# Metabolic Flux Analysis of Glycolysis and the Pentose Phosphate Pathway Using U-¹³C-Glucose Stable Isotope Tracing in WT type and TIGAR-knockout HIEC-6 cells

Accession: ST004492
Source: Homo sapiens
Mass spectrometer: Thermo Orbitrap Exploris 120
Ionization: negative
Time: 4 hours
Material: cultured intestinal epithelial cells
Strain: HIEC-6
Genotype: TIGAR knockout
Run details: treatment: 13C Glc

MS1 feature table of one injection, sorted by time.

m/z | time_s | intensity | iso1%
99.9257 | 447 | 3.4e5 | -
237.8712 | 448 | 2.1e5 | -
199.8510 | 449 | 4.8e5 | -
340.7960 | 449 | 2.8e5 | -
334.7976 | 449 | 1.8e5 | -
114.9341 | 449 | 6.6e5 | -
135.8948 | 450 | 7.0e5 | -
337.7965 | 450 | 2.0e5 | -
236.9712 | 451 | 1.0e6 | -
114.9341 | 451 | 6.3e5 | -
141.0169 | 451 | 7.6e5 | -
192.9114 | 451 | 6.4e5 | -
99.9257 | 451 | 3.4e5 | -
338.7953 | 451 | 2.2e5 | -
176.8953 | 452 | 5.6e5 | -
199.8510 | 453 | 4.1e5 | -
316.7791 | 453 | 2.2e5 | -
194.9093 | 454 | 2.0e5 | -
117.9287 | 454 | 1.5e6 | -
199.8510 | 454 | 4.1e5 | -
132.9002 | 454 | 3.1e5 | -
238.8357 | 454 | 2.2e5 | -
118.9269 | 454 | 4.0e5 | -
199.8510 | 455 | 4.2e5 | -
176.8953 | 455 | 5.9e5 | -
99.9257 | 456 | 3.6e5 | -
192.9114 | 456 | 7.0e5 | -
158.9391 | 457 | 9.6e5 | -
137.8918 | 457 | 2.4e5 | -
114.9341 | 458 | 7.0e5 | -
176.8953 | 458 | 6.0e5 | -
141.0169 | 459 | 7.9e5 | -
135.8948 | 459 | 7.1e5 | -
192.9114 | 459 | 6.2e5 | -
233.8671 | 460 | 2.7e5 | -
168.9893 | 461 | 4.1e5 | -
99.9257 | 461 | 3.1e5 | -
176.8953 | 461 | 5.5e5 | -
191.9838 | 461 | 4.6e5 | -
194.9092 | 462 | 1.9e5 | -
